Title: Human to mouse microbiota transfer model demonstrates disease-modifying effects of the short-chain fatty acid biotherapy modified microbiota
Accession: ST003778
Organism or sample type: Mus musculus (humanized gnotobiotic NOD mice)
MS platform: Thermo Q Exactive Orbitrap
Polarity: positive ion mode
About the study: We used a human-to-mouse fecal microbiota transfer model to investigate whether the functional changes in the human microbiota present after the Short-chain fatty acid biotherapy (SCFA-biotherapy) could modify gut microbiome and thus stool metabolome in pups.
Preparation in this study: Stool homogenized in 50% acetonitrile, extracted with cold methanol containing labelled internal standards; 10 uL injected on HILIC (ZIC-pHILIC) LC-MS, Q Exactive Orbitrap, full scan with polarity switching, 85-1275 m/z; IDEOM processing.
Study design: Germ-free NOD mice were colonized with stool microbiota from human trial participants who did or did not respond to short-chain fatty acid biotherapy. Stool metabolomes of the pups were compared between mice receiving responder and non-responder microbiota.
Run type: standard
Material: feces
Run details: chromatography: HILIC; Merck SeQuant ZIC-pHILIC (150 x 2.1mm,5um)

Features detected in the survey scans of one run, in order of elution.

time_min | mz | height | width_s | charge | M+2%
5.23 | 137.096 | 7.7e4 | 25 | - | -
5.25 | 129.055 | 1.5e5 | 23 | - | -
5.25 | 140.071 | 1.0e5 | 36 | - | -
5.25 | 452.358 | 7.8e4 | 5 | - | -
5.26 | 152.128 | 3.6e5 | 27 | - | -
5.26 | 358.919 | 1.1e5 | 97 | - | -
5.26 | 115.095 | 9.9e4 | 30 | - | -
5.28 | 100.112 | 1.7e5 | 6 | - | -
5.28 | 101.079 | 1.3e5 | 58 | - | -
5.29 | 137.984 | 1.1e5 | 57 | - | -
5.29 | 312.893 | 7.9e4 | 44 | - | -
5.31 | 212.075 | 1.0e5 | 52 | - | -
5.31 | 340.227 | 9.6e4 | 10 | - | -
5.31 | 158.097 | 8.7e4 | 88 | - | -
5.31 | 146.081 | 8.6e4 | 26 | - | -
5.32 | 129.102 | 1.2e5 | 52 | - | -
5.34 | 424.865 | 1.1e5 | 35 | - | -
5.37 | 158.082 | 2.2e5 | 54 | - | -
5.37 | 410.338 | 8.2e4 | 52 | - | -
5.39 | 130.050 | 8.4e4 | 63 | - | -
5.39 | 182.024 | 7.9e4 | 26 | - | -
5.39 | 331.105 | 7.4e4 | 28 | - | -
5.40 | 309.124 | 2.5e5 | 25 | - | -
5.40 | 147.092 | 1.9e5 | 27 | - | -
5.40 | 212.117 | 9.5e4 | 9 | - | -
5.40 | 610.866 | 8.4e4 | 51 | - | -
5.40 | 187.108 | 7.6e4 | 47 | - | -
5.42 | 210.099 | 1.2e5 | 31 | - | -
5.44 | 148.040 | 9.0e4 | 27 | - | -
5.45 | 340.328 | 7.5e4 | 11 | - | -
5.48 | 100.112 | 1.6e5 | 8 | - | -
5.50 | 93.037 | 2.2e5 | 12 | - | -
5.52 | 181.098 | 1.5e5 | 31 | - | -
5.53 | 186.053 | 3.4e5 | 31 | - | -
5.53 | 155.071 | 9.7e4 | 25 | - | -
5.53 | 340.316 | 7.5e4 | 13 | - | -
5.55 | 137.071 | 1.6e5 | 41 | - | -
5.55 | 212.117 | 9.0e4 | 28 | - | -
5.56 | 164.071 | 3.0e5 | 44 | - | -
5.56 | 570.849 | 8.2e4 | 26 | - | -
5.56 | 202.027 | 8.2e4 | 29 | - | -
5.58 | 255.066 | 1.3e5 | 30 | - | -
5.60 | 146.118 | 9.7e4 | 27 | - | -
5.61 | 146.166 | 9.2e4 | 52 | - | -
5.63 | 348.774 | 1.4e5 | 70 | - | -
5.64 | 296.052 | 1.3e5 | 158 | - | -
5.64 | 340.191 | 9.4e4 | 12 | - | -
5.68 | 100.112 | 1.4e5 | 12 | - | -
5.69 | 93.037 | 4.0e5 | 12 | - | -
5.71 | 694.848 | 7.5e4 | 74 | - | -
5.73 | 100.112 | 1.5e5 | 13 | - | -
5.73 | 424.025 | 7.6e4 | 48 | - | -
5.74 | 93.037 | 3.9e5 | 4 | - | -
5.76 | 180.089 | 1.1e5 | 32 | - | -
5.79 | 632.848 | 9.9e4 | 41 | - | -
5.82 | 334.873 | 8.3e4 | 22 | - | -
5.84 | 182.082 | 1.5e5 | 55 | - | -
5.84 | 486.867 | 1.2e5 | 43 | - | -
5.84 | 340.294 | 8.1e4 | 7 | - | -
5.85 | 186.222 | 7.9e4 | 14 | - | -
5.89 | 169.127 | 1.2e5 | 32 | - | -
5.89 | 186.913 | 7.4e4 | 65 | - | -
5.93 | 157.097 | 7.4e4 | 38 | - | -
5.95 | 98.071 | 2.3e5 | 5 | - | -
5.95 | 140.082 | 2.0e5 | 4 | - | -
5.95 | 100.112 | 1.6e5 | 5 | - | -
5.95 | 101.071 | 1.3e5 | 7 | - | -
5.95 | 117.066 | 1.2e5 | 7 | - | -
5.95 | 156.077 | 1.1e5 | 4 | - | -
5.95 | 124.087 | 1.0e5 | 3 | - | -
5.98 | 340.204 | 1.2e5 | 22 | - | -
6.03 | 235.913 | 1.5e5 | 10 | - | -
6.03 | 120.056 | 1.2e5 | 28 | - | -
6.13 | 302.565 | 8.1e4 | 25 | - | -
6.21 | 147.984 | 8.9e4 | 19 | - | -
6.21 | 453.237 | 8.9e4 | 8 | - | -
6.24 | 340.294 | 1.4e5 | 9 | - | -
6.24 | 124.087 | 7.8e4 | 8 | - | -
6.26 | 340.316 | 1.3e5 | 9 | - | -
6.26 | 340.718 | 9.3e4 | 10 | - | -
6.29 | 340.804 | 1.0e5 | 11 | - | -
6.29 | 297.913 | 7.7e4 | 32 | - | -
6.34 | 216.160 | 9.4e4 | 16 | - | -
6.34 | 186.913 | 7.5e4 | 28 | - | -
6.35 | 107.967 | 1.7e5 | 70 | - | -
6.35 | 348.257 | 1.3e5 | 41 | - | -
6.35 | 164.079 | 7.5e4 | 24 | - | -
6.37 | 243.207 | 8.0e4 | 21 | - | -
6.39 | 195.066 | 1.1e5 | 41 | - | -
6.39 | 421.174 | 7.8e4 | 40 | - | -
6.40 | 212.936 | 1.4e5 | 29 | - | -
6.40 | 262.144 | 1.2e5 | 59 | - | -
6.42 | 456.353 | 1.7e5 | 53 | - | -
6.42 | 173.165 | 1.1e5 | 26 | - | -
6.42 | 302.565 | 8.7e4 | 12 | - | -
6.46 | 213.178 | 1.3e5 | 20 | - | -
6.46 | 344.227 | 7.8e4 | 29 | - | -
6.46 | 292.191 | 7.5e4 | 16 | - | -
6.46 | 312.218 | 7.5e4 | 11 | - | -
6.46 | 256.177 | 7.4e4 | 32 | - | -
6.48 | 340.340 | 2.2e5 | 9 | - | -
6.48 | 227.139 | 1.8e5 | 12 | - | -
6.48 | 86.060 | 1.3e5 | 58 | - | -
6.48 | 157.013 | 1.3e5 | 13 | - | -
6.48 | 340.692 | 1.1e5 | 10 | - | -
6.48 | 198.149 | 8.5e4 | 47 | - | -
6.50 | 340.303 | 3.3e5 | 61 | - | -
6.50 | 227.199 | 1.7e5 | 10 | - | -
6.50 | 157.049 | 1.3e5 | 7 | - | -
6.50 | 498.342 | 9.4e4 | 41 | - | -
6.51 | 240.132 | 8.4e4 | 82 | - | -
6.51 | 99.055 | 8.2e4 | 25 | - | -
6.53 | 253.924 | 1.8e5 | 60 | - | -
6.53 | 187.145 | 1.4e5 | 11 | - | -
6.53 | 106.972 | 1.0e5 | 78 | - | -
6.53 | 332.187 | 1.0e5 | 38 | - | -
6.53 | 275.176 | 9.4e4 | 10 | - | -
6.53 | 122.072 | 9.3e4 | 35 | - | -
6.53 | 249.158 | 8.3e4 | 26 | - | -
6.53 | 340.424 | 7.9e4 | 6 | - | -
6.54 | 340.294 | 2.6e5 | 22 | - | -
6.54 | 209.165 | 2.3e5 | 30 | - | -
6.54 | 340.204 | 1.6e5 | 30 | - | -
6.54 | 340.179 | 1.2e5 | 7 | - | -
6.54 | 352.253 | 9.6e4 | 54 | - | -
6.54 | 415.223 | 8.3e4 | 15 | - | -
6.54 | 228.233 | 7.7e4 | 34 | - | -
6.56 | 340.217 | 3.7e5 | 49 | - | -
6.56 | 340.329 | 2.4e5 | 10 | - | -
6.56 | 453.278 | 2.3e5 | 54 | - | -
6.56 | 227.152 | 2.0e5 | 13 | - | -
6.56 | 384.221 | 1.5e5 | 34 | - | -
6.56 | 140.082 | 1.3e5 | 10 | - | -
6.56 | 453.450 | 1.2e5 | 12 | - | -
6.56 | 227.213 | 1.2e5 | 10 | - | -
6.56 | 199.170 | 7.4e4 | 16 | - | -
6.58 | 101.071 | 1.5e5 | 10 | - | -
6.58 | 115.087 | 1.1e5 | 6 | - | -
6.58 | 201.113 | 1.1e5 | 27 | - | -
6.58 | 216.160 | 1.1e5 | 19 | - | -
6.58 | 476.329 | 1.0e5 | 21 | - | -
6.58 | 272.259 | 1.0e5 | 20 | - | -
6.58 | 113.335 | 9.5e4 | 58 | - | -
6.58 | 98.071 | 8.9e4 | 11 | - | -
6.58 | 207.066 | 8.7e4 | 16 | - | -
6.58 | 310.201 | 8.1e4 | 76 | - | -
6.58 | 202.217 | 7.4e4 | 18 | - | -
6.59 | 256.166 | 1.6e5 | 38 | - | -
6.59 | 85.064 | 1.5e5 | 84 | - | -
6.59 | 169.086 | 1.4e5 | 18 | - | -
6.59 | 187.097 | 1.1e5 | 10 | - | -
6.59 | 362.242 | 1.0e5 | 25 | - | -
6.59 | 201.076 | 9.3e4 | 12 | - | -
6.59 | 208.170 | 8.2e4 | 32 | - | -
6.61 | 233.915 | 2.3e5 | 5 | - | -
6.61 | 143.082 | 8.1e4 | 32 | - | -
6.61 | 299.221 | 7.6e4 | 19 | - | -
6.62 | 240.143 | 3.1e5 | 17 | - | -
6.62 | 453.410 | 2.1e5 | 15 | - | -
6.62 | 342.266 | 1.4e5 | 22 | - | -
6.62 | 302.565 | 1.1e5 | 8 | - | -
6.62 | 229.155 | 8.7e4 | 48 | - | -
6.62 | 340.094 | 7.4e4 | 4 | - | -
6.62 | 297.913 | 7.4e4 | 13 | - | -
6.64 | 227.199 | 1.7e5 | 21 | - | -
6.64 | 238.181 | 8.6e4 | 29 | - | -
6.66 | 453.292 | 1.4e5 | 9 | - | -
6.66 | 158.034 | 1.3e5 | 9 | - | -
6.66 | 358.208 | 7.7e4 | 9 | - | -
6.67 | 412.797 | 1.5e5 | 24 | - | -
6.67 | 179.130 | 1.0e5 | 24 | - | -
6.67 | 211.108 | 9.4e4 | 15 | - | -
6.67 | 266.915 | 7.4e4 | 97 | - | -
6.69 | 261.121 | 2.9e5 | 21 | - | -
6.69 | 235.913 | 2.3e5 | 13 | - | -
6.69 | 155.118 | 1.6e5 | 42 | - | -
6.69 | 299.713 | 1.4e5 | 14 | - | -
6.69 | 404.234 | 9.6e4 | 20 | - | -
6.69 | 227.195 | 9.4e4 | 9 | - | -
6.69 | 256.154 | 9.1e4 | 11 | - | -
6.70 | 184.134 | 1.4e5 | 9 | - | -
6.70 | 356.256 | 1.2e5 | 11 | - | -
6.70 | 598.418 | 1.1e5 | 14 | - | -
6.70 | 109.101 | 7.5e4 | 26 | - | -
6.72 | 469.339 | 1.1e5 | 10 | - | -
6.72 | 243.186 | 1.1e5 | 53 | - | -
6.72 | 202.144 | 1.1e5 | 10 | - | -
6.72 | 208.097 | 9.8e4 | 12 | - | -
6.72 | 340.090 | 9.2e4 | 8 | - | -
6.72 | 370.234 | 8.8e4 | 12 | - | -
6.73 | 252.145 | 4.1e5 | 9 | - | -
6.73 | 682.520 | 1.8e5 | 42 | - | -
6.73 | 164.093 | 1.2e5 | 42 | - | -
6.73 | 353.207 | 1.2e5 | 60 | - | -
6.73 | 389.813 | 1.1e5 | 9 | - | -
6.73 | 147.960 | 1.0e5 | 55 | - | -
6.73 | 200.165 | 7.6e4 | 6 | - | -
6.75 | 173.081 | 2.4e5 | 13 | - | -
6.75 | 371.265 | 2.0e5 | 9 | - | -
6.75 | 257.100 | 1.5e5 | 6 | - | -
